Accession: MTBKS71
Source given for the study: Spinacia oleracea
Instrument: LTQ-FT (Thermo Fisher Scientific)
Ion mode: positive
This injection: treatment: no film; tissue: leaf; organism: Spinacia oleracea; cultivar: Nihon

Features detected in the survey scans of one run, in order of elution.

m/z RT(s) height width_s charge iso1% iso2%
789.776 1592 1.6e4 18 - - -
394.892 1592 1.3e4 9 - - -
781.295 1592 1.3e4 9 - - -
425.267 1592 1.2e4 9 - - -
921.401 1592 1.2e4 20 - - -
460.710 1592 1.1e4 20 - - -
308.001 1592 1.1e4 13 - - -
368.567 1592 9.0e3 9 - - -
1295.594 1594 1.6e4 7 1 60 -
1282.611 1594 1.3e4 7 - - -
502.592 1594 1.3e4 22 - - -
1105.668 1594 1.2e4 25 - - -
519.078 1594 1.2e4 9 - - -
551.854 1594 8.3e3 49 - - -
825.429 1594 7.5e3 11 - - -
460.717 1596 1.2e4 16 - - -
1221.595 1596 1.2e4 7 - - -
691.081 1596 1.0e4 11 - - -
453.180 1596 9.1e3 9 - - -
789.801 1596 8.8e3 16 - - -
368.570 1596 7.7e3 22 - - -
266.233 1598 7.8e3 13 - - -
709.309 1599 8.7e3 7 - - -
614.287 1601 2.0e4 13 - - -
789.790 1601 1.5e4 13 - - -
502.602 1601 1.2e4 11 - - -
779.279 1601 1.2e4 7 - - -
763.284 1603 2.2e4 9 1 36 -
541.282 1603 1.6e4 20 - - -
667.152 1607 1.1e4 9 - - -
1298.605 1607 7.9e3 9 - - -
614.240 1609 2.0e4 16 - - -
691.017 1609 1.8e4 20 - - -
552.819 1609 1.5e4 7 - - -
394.874 1609 1.2e4 26 - - -
921.342 1609 1.1e4 11 - - -
502.564 1609 1.1e4 26 - - -
425.249 1609 1.1e4 20 - - -
809.397 1610 8.2e3 17 - - -
359.736 1610 7.3e3 21 - - -
572.265 1612 2.0e4 5 - - -
460.691 1612 1.2e4 34 - - -
368.550 1612 8.8e3 18 - - -
691.035 1614 2.5e4 21 - - -
614.258 1614 2.2e4 34 - - -
789.751 1614 2.0e4 34 - - -
552.830 1614 1.8e4 13 - - -
1105.638 1614 1.5e4 18 - - -
502.576 1614 1.4e4 20 - - -
394.880 1614 1.4e4 25 - - -
921.372 1614 1.4e4 16 - - -
425.256 1614 1.3e4 25 - - -
381.036 1614 1.1e4 26 - - -
382.030 1614 9.2e3 70 - - -
368.557 1614 8.9e3 16 - - -
266.233 1614 7.8e3 28 - - -
957.472 1616 2.4e4 11 1 54 25
1274.097 1616 2.0e4 9 2 141 -
680.767 1616 1.6e4 11 - - -
1382.029 1616 1.5e4 18 - - -
308.001 1616 1.4e4 20 - - -
1137.536 1616 1.0e4 9 - - -
1443.208 1616 9.2e3 11 2 110 -
1324.625 1616 8.5e3 9 - - -
457.331 1616 7.9e3 11 - - -
1293.047 1616 7.4e3 9 - - -
962.476 1619 8.8e3 9 3 117 -
609.146 1621 2.7e4 9 - - -
224.186 1621 9.1e3 11 - - -
1151.544 1625 2.6e4 10 1 74 -
614.251 1625 2.1e4 14 - - -
921.362 1625 1.4e4 18 - - -
502.570 1625 1.3e4 18 - - -
1005.493 1625 1.0e4 13 - - -
649.396 1625 8.3e3 19 - - -
971.489 1627 2.7e4 10 1 68 -
236.184 1627 2.6e4 28 1 13 -
1133.484 1627 1.7e4 14 1 67 -
661.360 1627 1.6e4 19 - - -
1377.187 1627 1.3e4 8 - - -
823.342 1627 1.0e4 8 - - -
368.565 1627 8.8e3 24 - - -
350.117 1630 2.4e4 14 - - -
691.047 1630 2.3e4 19 - - -
1382.043 1630 1.2e4 11 - - -
1105.649 1630 1.1e4 11 - - -
614.287 1630 1.0e4 6 - - -
541.282 1631 2.0e4 39 - - -
394.885 1631 1.4e4 46 - - -
425.262 1631 1.2e4 17 - - -
308.001 1631 1.1e4 14 - - -
460.699 1631 1.1e4 39 - - -
812.422 1631 9.1e3 19 - - -
368.561 1631 8.5e3 39 - - -
1103.108 1633 1.3e4 9 - - -
1102.853 1633 1.0e4 7 2 170 -
309.998 1633 9.3e3 27 - - -
616.291 1635 2.4e4 11 - - -
1140.659 1635 8.2e3 30 - - -
1384.643 1637 2.1e4 7 - - -
